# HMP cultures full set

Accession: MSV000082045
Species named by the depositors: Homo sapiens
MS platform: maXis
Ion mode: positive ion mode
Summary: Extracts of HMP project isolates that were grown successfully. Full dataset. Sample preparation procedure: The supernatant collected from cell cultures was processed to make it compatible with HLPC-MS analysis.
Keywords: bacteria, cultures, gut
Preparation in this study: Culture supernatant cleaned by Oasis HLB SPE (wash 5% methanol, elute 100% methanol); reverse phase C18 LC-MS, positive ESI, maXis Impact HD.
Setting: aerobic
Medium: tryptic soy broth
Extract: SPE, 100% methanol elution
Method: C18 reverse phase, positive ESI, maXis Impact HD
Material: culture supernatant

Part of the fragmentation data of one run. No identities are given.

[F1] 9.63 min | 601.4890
strong (>30%): 213.0012 229.0000 601.4918
medium (5-30%): 197.0095 198.9840 214.9840 215.9893 216.9982 232.9944 247.0088

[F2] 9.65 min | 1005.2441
strong (>30%): 299.0620 300.0631 301.0588 355.0705 356.0673 361.0305 371.1011 429.0919 1003.2527 1005.2479

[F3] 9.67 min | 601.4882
strong (>30%): 213.0070 601.4888
medium (5-30%): 197.0070 198.9908 214.9813 217.0108 229.0013 231.0182 247.0133 281.1047

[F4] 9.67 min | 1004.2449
strong (>30%): 285.0118 299.0605 355.0719 357.0654 360.0310 371.0957 372.1021 373.1036 447.1134 1004.2458

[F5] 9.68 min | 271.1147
strong (>30%): 271.1165
medium (5-30%): 90.9718 104.9836 167.0703 195.9253 201.9742 208.0896 214.9820 226.2632 254.2470

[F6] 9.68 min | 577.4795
strong (>30%): 575.4138 577.4795
medium (5-30%): 258.1462 311.2905 413.3084 424.6948 425.2288 524.3759 526.2944 575.3510

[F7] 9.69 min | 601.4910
strong (>30%): 197.0124 213.0040 229.0010 232.9961 247.0108 601.4877
medium (5-30%): 198.9884 214.9851 230.9828 231.0215

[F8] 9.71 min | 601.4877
strong (>30%): 601.4888
medium (5-30%): 197.0110 198.9868 213.0026 214.0072 214.9840 217.0031 228.9995 231.0188 249.0091

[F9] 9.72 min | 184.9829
strong (>30%): 114.9506 132.9646 179.9769
medium (5-30%): 116.9677 119.9687 125.1337 133.9705 139.9844 150.9592 161.9653

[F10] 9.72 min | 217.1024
strong (>30%): 217.1021
medium (5-30%): 80.9393 86.0882 90.9742 144.0775 160.0793 171.1155 171.9476 171.9797 188.1275

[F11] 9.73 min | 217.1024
strong (>30%): 80.9388 82.9351 98.0460 133.9682 151.9331 171.0921 188.1271 192.9644
medium (5-30%): 175.0324

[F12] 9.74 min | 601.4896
strong (>30%): 197.0111 213.0073 231.0176 247.0130 601.4908
medium (5-30%): 198.9856 214.9830 217.0000 228.9991 232.9972

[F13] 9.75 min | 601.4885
strong (>30%): 601.4881
medium (5-30%): 197.0106 198.9911 213.0035 214.9808 216.9987 229.0049 232.9936 247.0105 267.0892

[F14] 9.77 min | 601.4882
strong (>30%): 213.0060 229.0002 601.4899
medium (5-30%): 197.0070 198.9868 214.9821 216.9940 232.9988 247.0073 248.0084

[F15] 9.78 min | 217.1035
strong (>30%): 217.1061
medium (5-30%): 80.9394 86.0946 97.0118 132.8820 133.9308 135.9609 153.9249 156.0306 195.0154

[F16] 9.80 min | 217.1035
strong (>30%): 217.1043
medium (5-30%): 80.9401 90.9698 130.0362 148.1717 153.9262 159.0784 176.0669 200.0793 215.1385

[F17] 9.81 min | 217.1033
strong (>30%): 217.1023
medium (5-30%): 80.9394 123.1023 151.9379 172.0625 185.0333 187.0985 192.9708 193.0014 198.1820

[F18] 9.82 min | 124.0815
strong (>30%): 124.0815
weak (<5%): 84.0513 88.0192 89.0170 95.0504 100.9380

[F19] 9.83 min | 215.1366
strong (>30%): 215.1369
medium (5-30%): 133.0852 160.1085 171.0153 203.1243
weak (<5%): 151.9363 159.1067 187.1223 191.9534 197.0742

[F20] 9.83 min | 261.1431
strong (>30%): 86.0901 148.0594
medium (5-30%): 87.0924 130.0467 145.0498 164.0286 189.0031 196.1021 219.9557 243.1586

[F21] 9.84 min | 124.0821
strong (>30%): 124.0821
medium (5-30%): 83.0531
weak (<5%): 78.0265 81.0247

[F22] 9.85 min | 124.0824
strong (>30%): 124.0819
medium (5-30%): 83.0546
weak (<5%): 84.0754 88.0169 104.9441 105.9486 107.0565

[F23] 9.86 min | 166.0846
strong (>30%): 120.0752 166.0881
medium (5-30%): 91.0555 103.0483 107.0429 124.0836 125.0763 137.1101 139.1191 143.9936

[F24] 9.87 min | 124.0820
strong (>30%): 124.0829
weak (<5%): 82.0182 105.9330 106.0669 107.0553

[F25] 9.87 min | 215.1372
strong (>30%): 215.1361
medium (5-30%): 80.9396 132.0746 139.1091 157.0662 160.1021 174.1117 182.1013 187.1206 209.9196

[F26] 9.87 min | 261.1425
strong (>30%): 86.0891 130.0461
medium (5-30%): 132.9949 148.0562 167.0517 177.0610 203.1510 233.1282 259.1300 261.1461

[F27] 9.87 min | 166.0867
strong (>30%): 120.0746 124.0828
medium (5-30%): 82.0563 91.0567 105.0645 120.0493 125.0817 143.9926 148.0868 151.1196

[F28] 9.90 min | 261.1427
strong (>30%): 86.0923
medium (5-30%): 84.0388 90.9676 129.0991 133.9718 147.0639 148.0554 172.0566 230.9034 246.1855

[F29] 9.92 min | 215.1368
strong (>30%): 215.1356
medium (5-30%): 80.9426 90.9680 113.0637 129.0427 148.0866 159.0873 187.1057 187.1315 199.0905

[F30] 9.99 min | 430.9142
strong (>30%): 90.9692 158.9604 226.9503
medium (5-30%): 184.8857 281.0970 390.1177 429.3234
weak (<5%): 141.0952 389.2818 429.2203

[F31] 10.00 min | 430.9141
strong (>30%): 90.9700 158.9607 226.9498
medium (5-30%): 227.9519
weak (<5%): 114.0532 226.8917 249.1828 261.1526 292.9242 429.2894

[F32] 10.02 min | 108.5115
strong (>30%): 96.0037 106.0082
medium (5-30%): 86.9981 87.9985 94.9552 95.0038 97.0050 98.0046 104.0297 105.0105

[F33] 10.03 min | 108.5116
strong (>30%): 86.9970 95.0049 96.0025 106.0099
medium (5-30%): 86.0000 97.0035 98.0059 104.0114 105.0086 107.0069

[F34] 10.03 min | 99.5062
strong (>30%): 97.0032
medium (5-30%): 86.9967 87.9977 96.0030 98.0017
weak (<5%): 74.9303 88.0157 88.9930 90.9397 92.9409

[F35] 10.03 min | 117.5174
strong (>30%): 76.9251 94.9365 112.9495
medium (5-30%): 74.9295 75.9243 92.9412 95.9414 104.9334 110.9509 115.9564
